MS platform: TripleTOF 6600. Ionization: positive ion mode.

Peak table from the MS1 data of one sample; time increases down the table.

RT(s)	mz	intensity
311	267.167	1.1e3
312	640.310	2.8e3
312	427.210	1.2e3
313	241.072	4.7e3
313	420.227	4.6e3
313	262.117	3.6e3
313	465.170	2.5e3
313	502.238	1.3e3
313	481.137	1.0e3
314	388.213	3.4e3
314	674.505	2.2e3
314	386.168	1.3e3
314	678.247	1.1e3
315	664.768	8.6e3
315	875.376	8.4e3
315	665.019	7.7e3
315	657.282	7.7e3
315	657.032	6.8e3
315	656.781	5.7e3
315	880.697	5.3e3
315	661.527	5.0e3
315	652.040	4.2e3
315	664.517	4.1e3
315	670.513	3.0e3
315	674.254	2.4e3
315	670.262	2.3e3
315	885.684	2.0e3
315	666.767	2.0e3
315	667.018	1.7e3
315	536.611	1.4e3
315	807.690	1.4e3
315	433.504	1.3e3
315	862.044	1.3e3
315	433.756	1.2e3
315	536.811	1.2e3
315	536.412	1.1e3
315	539.605	1.1e3
315	893.346	1.1e3
315	674.004	1.1e3
316	495.209	7.6e3
316	501.195	3.3e3
316	235.083	2.2e3
316	267.575	1.1e3
316	316.184	1.0e3
316	259.085	9.6e3
316	330.164	3.4e3
316	216.109	3.1e3
316	312.153	1.9e3
316	538.262	1.8e3
316	251.096	1.3e3
316	268.071	1.2e3
317	360.620	8.6e3
317	344.647	7.7e3
317	345.639	6.2e3
317	341.656	5.8e3
317	460.237	5.6e3
317	285.115	4.9e3
317	688.289	4.2e3
317	307.614	4.2e3
317	324.654	4.1e3
317	219.423	3.9e3
317	342.166	3.8e3
317	207.078	3.7e3
317	466.193	3.4e3
317	309.116	3.2e3
317	682.302	2.6e3
317	338.101	2.5e3
317	637.372	2.3e3
317	345.110	2.2e3
317	442.227	2.2e3
317	235.424	2.1e3
317	150.057	2.0e3
317	499.248	2.0e3
317	659.352	1.9e3
317	704.257	1.8e3
317	582.280	1.8e3
317	710.271	1.6e3
317	403.454	1.5e3
317	310.185	1.4e3
317	201.121	1.3e3
317	720.226	1.3e3
317	403.705	1.2e3
317	360.117	1.1e3
317	371.191	1.1e3
317	719.218	1.1e3
318	429.206	9.2e3
318	398.846	8.1e3
318	553.293	8.0e3
318	484.583	6.2e3
318	280.654	5.8e3
318	291.639	3.0e3
318	292.635	1.9e3
318	327.174	1.6e3
318	487.253	1.5e3
318	411.196	1.5e3
318	597.764	1.3e3
318	271.649	1.1e3
319	490.261	1.1e3
319	490.455	1.1e3
320	506.224	3.1e3
320	312.007	1.3e3
321	435.191	7.9e3
321	440.515	5.0e3
321	326.646	4.3e3
321	563.782	3.3e3
321	440.179	3.0e3
321	326.896	2.9e3
321	430.530	2.5e3
321	644.299	2.5e3
321	429.866	2.4e3
321	652.282	1.9e3
321	660.267	1.2e3
323	388.213	2.5e3
323	526.648	1.5e3
323	500.590	1.2e3
323	526.849	1.2e3
323	526.449	1.0e3
324	181.024	5.2e3
324	491.716	2.2e3
324	487.777	1.6e3
324	527.252	1.2e3
325	465.095	4.5e3
325	558.113	2.9e3
325	562.151	2.5e3
325	561.983	2.4e3
325	346.670	1.9e3
325	674.180	1.5e3
325	674.380	1.4e3
325	692.331	1.3e3
325	561.818	1.3e3
325	476.559	1.3e3
325	481.844	1.2e3
325	674.580	1.1e3
326	557.912	3.5e3
326	464.928	2.9e3
326	557.712	2.4e3
326	465.428	1.8e3
326	558.311	1.7e3
326	310.175	9.3e3
326	321.144	5.8e3
326	473.228	2.3e3
326	326.468	2.1e3
326	481.211	2.0e3
326	923.468	1.4e3
326	272.172	1.3e3
326	536.236	1.1e3
327	412.707	6.7e3
327	396.210	6.5e3
327	802.426	5.8e3
327	280.796	3.7e3
327	582.255	2.9e3
327	670.372	2.4e3
327	428.676	2.0e3
327	291.632	1.9e3
327	364.149	1.8e3
327	421.192	1.6e3
327	413.704	1.4e3
327	428.173	1.3e3
327	279.160	1.3e3
327	557.288	1.2e3
327	286.121	1.2e3
328	589.786	2.9e3
328	324.160	2.6e3
328	326.155	2.3e3
328	647.309	1.9e3
328	284.158	1.5e3
328	505.757	1.2e3
328	404.808	1.1e3
329	304.621	6.5e3
329	213.103	5.3e3
329	311.163	4.8e3
329	397.241	4.7e3
329	290.145	2.4e3
329	198.428	1.7e3
329	219.107	1.7e3
329	312.659	1.2e3
330	327.137	9.3e3
330	846.512	8.0e3
330	291.172	7.9e3
330	298.145	7.9e3
330	486.288	7.5e3
330	446.712	7.1e3
330	295.492	6.7e3
330	431.741	6.2e3
330	434.751	5.4e3
330	557.325	5.2e3
330	860.476	5.0e3
330	297.810	5.0e3
330	621.328	4.7e3
330	446.208	4.6e3
330	280.171	4.6e3
330	183.111	4.0e3
330	211.106	3.9e3
330	418.447	3.7e3
330	426.237	3.4e3
330	442.733	3.4e3
330	287.496	3.2e3
330	407.225	3.1e3
330	269.141	2.9e3
330	195.127	2.8e3
